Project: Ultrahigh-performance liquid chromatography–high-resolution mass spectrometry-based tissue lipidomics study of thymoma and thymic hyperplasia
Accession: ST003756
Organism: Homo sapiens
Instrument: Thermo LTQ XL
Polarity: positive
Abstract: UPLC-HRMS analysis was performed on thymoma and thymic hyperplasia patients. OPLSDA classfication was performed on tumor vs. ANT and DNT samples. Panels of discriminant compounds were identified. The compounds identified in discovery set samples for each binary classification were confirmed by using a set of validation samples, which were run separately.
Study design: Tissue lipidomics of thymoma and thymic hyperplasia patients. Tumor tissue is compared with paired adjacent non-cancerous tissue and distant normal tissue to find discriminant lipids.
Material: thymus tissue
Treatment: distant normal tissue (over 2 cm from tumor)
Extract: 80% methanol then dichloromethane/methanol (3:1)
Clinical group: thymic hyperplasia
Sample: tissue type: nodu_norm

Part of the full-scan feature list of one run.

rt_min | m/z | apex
10.78 | 102.127 | 6.1e5
10.78 | 763.605 | 9.3e4
10.79 | 759.639 | 2.5e5
10.81 | 177.034 | 1.1e5
10.91 | 811.669 | 8.7e4
10.97 | 788.619 | 1.2e6
10.98 | 118.086 | 9.2e4
11.02 | 121.122 | 1.8e5
11.04 | 102.127 | 6.4e5
11.04 | 785.654 | 7.4e4
11.07 | 102.127 | 6.4e5
11.07 | 177.034 | 1.1e5
11.14 | 118.086 | 8.9e4
11.16 | 102.127 | 6.6e5
11.19 | 102.127 | 6.5e5
11.24 | 480.514 | 1.4e5
11.30 | 102.127 | 7.0e5
11.30 | 118.086 | 9.2e4
11.40 | 174.160 | 1.0e5
11.40 | 116.143 | 4.8e4
11.42 | 102.127 | 6.7e5
11.44 | 121.122 | 1.9e5
11.54 | 102.127 | 6.2e5
11.56 | 132.102 | 8.1e4
11.58 | 102.127 | 7.0e5
11.63 | 102.127 | 6.5e5
11.70 | 746.571 | 2.2e5
11.72 | 102.127 | 6.8e5
11.76 | 102.127 | 6.7e5
11.76 | 177.034 | 1.1e5
11.79 | 118.086 | 9.0e4
11.88 | 177.034 | 1.2e5
11.90 | 102.127 | 6.9e5
11.93 | 174.160 | 9.8e4
11.95 | 102.127 | 7.1e5
11.99 | 118.086 | 9.3e4
12.04 | 138.055 | 5.8e4
12.07 | 118.086 | 9.1e4
12.09 | 102.127 | 7.4e5
12.09 | 177.034 | 1.2e5
12.09 | 174.160 | 1.1e5
12.11 | 121.122 | 1.8e5
12.11 | 132.102 | 7.5e4
12.13 | 167.013 | 8.8e4
12.20 | 102.127 | 7.2e5
12.20 | 121.122 | 1.9e5
12.27 | 758.223 | 1.4e5
12.36 | 121.122 | 1.9e5
12.37 | 102.127 | 7.2e5
12.37 | 121.122 | 1.8e5
12.45 | 102.127 | 6.9e5
12.45 | 116.143 | 5.3e4
12.53 | 167.013 | 8.7e4
12.55 | 102.127 | 7.1e5
12.59 | 102.127 | 6.9e5
12.62 | 102.127 | 7.0e5
12.68 | 118.086 | 9.1e4
12.71 | 102.127 | 7.3e5
12.71 | 436.342 | 4.9e4
12.73 | 121.122 | 1.8e5
12.75 | 102.127 | 7.1e5
12.78 | 177.034 | 1.1e5
12.78 | 174.160 | 9.5e4
12.80 | 102.127 | 6.9e5
12.82 | 121.122 | 1.8e5
12.86 | 102.127 | 6.5e5
12.91 | 118.086 | 9.4e4
12.94 | 177.034 | 1.2e5
12.94 | 612.556 | 4.9e4
13.00 | 121.122 | 1.9e5
13.02 | 102.127 | 6.9e5
13.02 | 174.160 | 1.0e5
13.11 | 118.086 | 9.7e4
13.12 | 177.034 | 1.1e5
13.14 | 174.160 | 9.7e4
13.19 | 102.127 | 7.0e5
13.27 | 121.122 | 1.8e5
13.28 | 102.127 | 6.5e5
13.30 | 730.576 | 1.7e5
13.35 | 102.127 | 7.2e5
13.35 | 177.034 | 1.1e5
13.35 | 186.044 | 9.7e4
13.35 | 132.102 | 7.3e4
13.50 | 102.127 | 7.1e5
13.52 | 132.102 | 7.0e4
13.59 | 102.127 | 6.9e5
13.60 | 174.160 | 1.1e5
13.66 | 102.127 | 7.2e5
13.69 | 138.055 | 5.9e4
13.76 | 102.127 | 6.8e5
13.82 | 102.127 | 7.2e5
13.82 | 813.687 | 6.3e5
13.90 | 121.122 | 2.5e5
13.94 | 102.127 | 6.6e5
13.94 | 647.459 | 2.1e5
13.97 | 787.671 | 1.3e6
13.97 | 646.613 | 1.2e5
14.00 | 121.122 | 2.6e5
14.04 | 102.127 | 7.0e5
14.04 | 430.409 | 5.1e5
14.04 | 177.034 | 1.2e5
14.05 | 620.598 | 1.3e5
14.09 | 102.127 | 7.3e5
14.10 | 121.122 | 3.0e5
14.19 | 121.122 | 3.4e5
14.19 | 177.034 | 1.3e5
14.22 | 508.545 | 3.5e5
14.29 | 118.086 | 1.0e5
14.31 | 102.127 | 7.6e5
14.34 | 121.122 | 3.6e5
14.37 | 186.044 | 9.5e4
14.44 | 177.034 | 1.5e5
14.44 | 832.241 | 9.7e4
14.44 | 103.111 | 8.3e4
14.46 | 102.127 | 7.8e5
14.46 | 118.086 | 1.1e5
14.47 | 121.122 | 3.8e5
14.52 | 801.686 | 5.1e5
14.52 | 121.122 | 4.3e5
14.56 | 177.034 | 1.4e5
14.56 | 118.086 | 1.1e5
14.56 | 634.612 | 5.1e4
14.59 | 174.160 | 1.1e5
14.61 | 121.122 | 4.2e5
14.66 | 118.086 | 1.1e5
14.67 | 177.034 | 1.5e5
14.67 | 632.633 | 5.0e4
14.69 | 102.127 | 7.8e5
14.69 | 121.122 | 4.9e5
14.71 | 606.619 | 3.5e5
14.71 | 708.512 | 1.4e5
14.71 | 680.480 | 9.2e4
14.76 | 121.122 | 4.5e5
14.77 | 102.127 | 7.4e5
14.81 | 102.127 | 8.0e5
14.84 | 622.614 | 2.9e5
14.86 | 815.703 | 1.9e6
14.86 | 121.122 | 5.2e5
14.89 | 648.630 | 4.0e5
14.96 | 121.122 | 5.5e5
14.96 | 482.953 | 4.6e5
14.96 | 132.102 | 1.2e5
15.01 | 536.576 | 1.5e5
15.14 | 102.127 | 8.2e5
15.14 | 636.628 | 5.8e4
15.21 | 102.127 | 8.5e5
15.21 | 121.122 | 5.4e5
15.21 | 116.143 | 6.7e4
15.26 | 102.127 | 8.7e5
15.26 | 174.160 | 1.2e5
15.29 | 634.649 | 7.9e4
15.31 | 102.127 | 8.7e5
15.31 | 177.034 | 1.5e5
15.31 | 118.086 | 1.2e5
15.34 | 103.111 | 1.2e5
15.37 | 121.122 | 6.1e5
15.39 | 650.645 | 2.1e5
15.44 | 102.127 | 8.9e5
15.47 | 121.122 | 6.1e5
15.47 | 170.066 | 5.1e4
15.51 | 102.127 | 9.1e5
15.52 | 121.122 | 5.9e5
15.54 | 102.127 | 8.7e5
15.56 | 177.034 | 1.4e5
15.57 | 118.086 | 1.2e5
15.61 | 102.127 | 9.1e5
15.61 | 121.122 | 6.4e5
15.64 | 138.055 | 8.1e4
15.66 | 103.111 | 1.4e5
15.66 | 422.303 | 5.3e4
15.69 | 121.122 | 6.8e5
15.69 | 406.329 | 2.7e5
15.72 | 177.034 | 1.4e5
15.74 | 102.127 | 8.6e5
15.74 | 174.160 | 1.2e5
15.76 | 764.676 | 9.0e4
15.79 | 102.127 | 9.2e5
15.79 | 171.149 | 8.7e4
15.79 | 790.691 | 5.6e4
15.81 | 816.708 | 1.7e5
15.81 | 844.738 | 5.3e4
15.82 | 102.127 | 8.9e5
15.84 | 132.102 | 1.1e5
15.86 | 118.086 | 1.2e5
15.87 | 121.122 | 6.7e5
15.87 | 103.111 | 1.5e5
15.89 | 842.722 | 7.0e4
15.94 | 868.738 | 6.6e4
15.96 | 894.756 | 2.9e5
15.96 | 118.086 | 1.1e5
15.96 | 922.785 | 6.3e4
15.96 | 880.717 | 6.3e4
15.99 | 102.127 | 8.8e5
16.04 | 121.122 | 7.0e5
16.04 | 189.102 | 4.8e4
16.09 | 102.127 | 8.9e5
16.09 | 766.693 | 2.1e5
16.09 | 740.675 | 4.8e4
16.11 | 118.086 | 1.3e5
16.12 | 792.710 | 7.3e5
